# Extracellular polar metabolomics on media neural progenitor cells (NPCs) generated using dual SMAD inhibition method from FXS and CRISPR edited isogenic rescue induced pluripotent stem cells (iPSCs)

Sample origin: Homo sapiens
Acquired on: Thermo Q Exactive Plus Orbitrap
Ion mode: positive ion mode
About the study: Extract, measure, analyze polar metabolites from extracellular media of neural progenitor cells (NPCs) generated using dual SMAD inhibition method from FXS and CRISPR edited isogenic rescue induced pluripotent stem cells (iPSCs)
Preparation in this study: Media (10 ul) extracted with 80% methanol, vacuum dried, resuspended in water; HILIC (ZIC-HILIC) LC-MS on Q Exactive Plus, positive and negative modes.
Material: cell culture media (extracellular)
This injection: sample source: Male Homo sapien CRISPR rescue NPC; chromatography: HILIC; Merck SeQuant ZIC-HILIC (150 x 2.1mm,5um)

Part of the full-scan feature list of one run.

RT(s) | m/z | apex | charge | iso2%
639 | 158.117 | 6.7e4 | - | -
639 | 103.123 | 5.5e4 | - | -
639 | 269.211 | 4.9e4 | - | -
639 | 153.121 | 4.0e4 | - | -
640 | 351.937 | 5.3e4 | - | -
640 | 163.144 | 5.1e4 | - | -
640 | 237.163 | 4.3e4 | - | -
642 | 126.103 | 5.2e5 | - | -
642 | 91.055 | 9.3e4 | - | -
642 | 143.118 | 7.1e4 | - | -
642 | 222.123 | 6.7e4 | - | -
642 | 171.076 | 6.3e4 | - | -
642 | 256.983 | 5.7e4 | - | -
642 | 159.092 | 5.5e4 | - | -
642 | 208.133 | 4.8e4 | - | -
642 | 185.165 | 4.0e4 | - | -
643 | 103.087 | 6.3e4 | - | -
643 | 196.116 | 5.3e4 | - | -
643 | 101.060 | 5.1e4 | - | -
643 | 82.066 | 4.9e4 | - | -
645 | 156.042 | 1.6e5 | - | -
645 | 150.077 | 1.5e5 | - | -
645 | 174.102 | 7.3e4 | - | -
645 | 180.138 | 5.7e4 | - | -
645 | 332.331 | 4.9e4 | - | -
645 | 219.105 | 4.8e4 | - | -
645 | 168.149 | 3.9e4 | - | -
645 | 192.098 | 3.7e4 | - | -
646 | 204.179 | 5.8e4 | - | -
646 | 100.051 | 5.3e4 | - | -
646 | 208.108 | 4.1e4 | - | -
647 | 162.112 | 3.0e5 | - | -
647 | 212.139 | 2.1e5 | - | -
647 | 118.091 | 1.2e5 | - | -
647 | 197.128 | 8.8e4 | - | -
647 | 194.093 | 7.6e4 | - | -
647 | 204.123 | 7.1e4 | - | -
647 | 268.118 | 5.9e4 | - | -
647 | 202.107 | 5.1e4 | - | -
647 | 309.165 | 4.8e4 | - | -
647 | 135.055 | 4.2e4 | - | -
647 | 150.095 | 3.2e4 | - | -
649 | 124.059 | 4.3e5 | - | -
649 | 244.023 | 1.7e5 | - | -
649 | 260.001 | 9.9e4 | - | -
649 | 178.086 | 4.8e4 | - | -
649 | 83.086 | 4.3e4 | - | -
650 | 284.196 | 2.3e5 | - | -
650 | 309.129 | 1.3e5 | - | -
650 | 215.094 | 6.2e4 | - | -
650 | 148.108 | 5.2e4 | - | -
650 | 212.118 | 4.5e4 | - | -
650 | 87.044 | 4.2e4 | - | -
650 | 177.095 | 4.0e4 | - | -
652 | 195.106 | 2.5e5 | - | -
652 | 142.938 | 1.6e5 | - | -
652 | 184.108 | 6.0e4 | - | -
652 | 282.119 | 4.9e4 | - | -
652 | 206.102 | 3.9e4 | - | -
652 | 95.086 | 3.8e4 | - | -
652 | 400.243 | 3.3e4 | - | -
653 | 202.997 | 3.3e5 | - | -
653 | 222.116 | 1.4e5 | - | -
653 | 150.077 | 1.2e5 | - | -
653 | 221.008 | 9.6e4 | - | -
653 | 211.107 | 9.2e4 | - | -
653 | 190.071 | 8.7e4 | - | -
653 | 212.084 | 8.2e4 | - | -
653 | 292.942 | 7.2e4 | - | -
653 | 220.915 | 6.1e4 | - | -
653 | 166.014 | 5.4e4 | - | -
653 | 123.051 | 5.1e4 | - | -
653 | 396.913 | 5.1e4 | - | -
653 | 285.180 | 4.7e4 | - | -
653 | 206.066 | 4.5e4 | - | -
653 | 322.946 | 3.8e4 | - | -
653 | 168.102 | 3.5e4 | - | -
655 | 428.275 | 1.6e5 | - | -
655 | 73.077 | 1.1e5 | - | -
655 | 214.098 | 1.0e5 | - | -
655 | 276.964 | 8.7e4 | - | -
655 | 308.091 | 5.5e4 | - | -
655 | 133.079 | 4.6e4 | - | -
655 | 237.123 | 4.3e4 | - | -
655 | 172.169 | 3.7e4 | - | -
655 | 147.068 | 3.4e4 | - | -
656 | 212.105 | 7.5e4 | - | -
656 | 180.113 | 6.2e4 | - | -
656 | 74.099 | 4.9e4 | - | -
656 | 237.196 | 4.4e4 | - | -
656 | 192.138 | 4.1e4 | - | -
657 | 91.055 | 1.3e5 | - | -
657 | 218.974 | 1.2e5 | - | -
657 | 277.061 | 7.5e4 | - | -
657 | 198.123 | 6.6e4 | - | -
657 | 248.112 | 6.3e4 | - | -
657 | 268.118 | 6.0e4 | - | -
657 | 281.919 | 5.7e4 | - | -
657 | 179.081 | 5.6e4 | - | -
657 | 213.094 | 5.5e4 | - | -
657 | 154.050 | 3.7e4 | - | -
659 | 262.887 | 7.0e4 | - | -
659 | 156.065 | 4.2e4 | - | -
659 | 116.126 | 4.1e4 | - | -
660 | 164.128 | 2.4e5 | - | -
660 | 251.096 | 1.1e5 | - | -
660 | 240.956 | 5.8e4 | - | -
660 | 142.051 | 5.6e4 | - | -
660 | 223.945 | 4.5e4 | - | -
660 | 128.143 | 4.3e4 | - | -
662 | 177.102 | 3.3e5 | - | -
662 | 213.123 | 3.1e5 | 1 | -
662 | 165.102 | 3.1e5 | - | -
662 | 194.129 | 2.4e5 | - | -
662 | 224.979 | 1.6e5 | - | -
662 | 230.150 | 1.2e5 | - | -
662 | 164.920 | 9.6e4 | - | -
662 | 121.076 | 9.2e4 | - | -
662 | 88.073 | 8.1e4 | - | -
662 | 210.123 | 7.1e4 | - | -
662 | 175.086 | 5.9e4 | - | -
662 | 168.138 | 4.8e4 | - | -
663 | 195.113 | 5.2e5 | - | -
663 | 250.093 | 2.2e5 | - | -
663 | 151.086 | 2.2e5 | - | -
663 | 193.097 | 1.7e5 | - | -
663 | 209.092 | 7.2e4 | - | -
663 | 160.116 | 3.3e4 | - | -
663 | 236.139 | 3.3e4 | - | -
665 | 146.137 | 6.1e4 | - | -
665 | 365.206 | 4.9e4 | - | -
665 | 184.097 | 4.0e4 | - | -
666 | 296.045 | 4.3e4 | - | -
666 | 178.035 | 3.6e4 | - | -
668 | 97.029 | 3.5e4 | - | -
669 | 222.112 | 9.2e4 | - | -
669 | 147.055 | 4.0e4 | - | -
669 | 190.071 | 3.9e4 | - | -
670 | 206.067 | 4.2e4 | - | -
672 | 137.984 | 7.3e4 | - | -
672 | 179.990 | 4.7e4 | - | -
672 | 215.158 | 4.6e4 | - | -
672 | 185.165 | 4.5e4 | - | -
672 | 253.147 | 4.2e4 | - | -
672 | 268.092 | 4.0e4 | - | -
673 | 126.103 | 5.2e5 | - | -
673 | 150.091 | 4.2e4 | - | -
673 | 183.028 | 3.6e4 | - | -
675 | 189.160 | 2.0e5 | - | -
675 | 123.059 | 1.3e5 | - | -
675 | 181.031 | 1.3e5 | - | -
675 | 96.958 | 5.0e4 | - | -
675 | 208.165 | 4.9e4 | - | -
675 | 335.944 | 4.4e4 | - | -
675 | 200.139 | 3.8e4 | - | -
675 | 182.032 | 3.4e4 | - | -
676 | 144.102 | 1.1e5 | - | -
676 | 326.228 | 4.0e4 | - | -
678 | 248.077 | 5.8e4 | - | -
678 | 269.211 | 4.8e4 | - | -
678 | 222.123 | 4.2e4 | - | -
679 | 88.080 | 9.0e4 | - | -
679 | 178.072 | 5.6e4 | - | -
679 | 140.126 | 4.2e4 | - | -
681 | 118.082 | 1.1e5 | - | -
681 | 268.089 | 6.4e4 | - | -
681 | 332.331 | 5.5e4 | - | -
681 | 137.107 | 5.0e4 | - | -
681 | 122.077 | 4.4e4 | - | -
681 | 278.247 | 4.3e4 | - | -
682 | 155.982 | 8.0e4 | - | -
682 | 117.139 | 4.4e4 | - | -
683 | 197.008 | 9.1e4 | - | -
683 | 268.118 | 6.6e4 | - | -
683 | 151.035 | 5.9e4 | - | -
683 | 202.107 | 5.4e4 | - | -
683 | 122.060 | 4.2e4 | - | -
683 | 207.017 | 3.9e4 | - | -
685 | 140.070 | 8.2e4 | - | -
685 | 128.143 | 5.2e4 | - | -
685 | 275.090 | 4.8e4 | - | -
685 | 205.086 | 3.0e4 | - | -
686 | 203.223 | 5.7e4 | - | -
686 | 213.171 | 4.2e4 | - | -
686 | 147.149 | 3.9e4 | - | -
686 | 248.113 | 3.4e4 | - | -
686 | 258.916 | 3.4e4 | - | -
686 | 147.055 | 3.2e4 | - | -
688 | 157.108 | 1.7e5 | - | -
688 | 122.006 | 1.3e5 | - | -
688 | 215.102 | 6.2e4 | - | -
688 | 96.064 | 5.8e4 | - | -
688 | 87.056 | 5.4e4 | - | -
688 | 195.974 | 3.9e4 | - | -
688 | 208.108 | 3.7e4 | - | -
689 | 128.954 | 1.8e5 | - | -
689 | 259.950 | 6.3e4 | - | -
689 | 300.977 | 4.6e4 | - | -
689 | 163.098 | 4.4e4 | - | -
689 | 203.006 | 4.1e4 | - | -
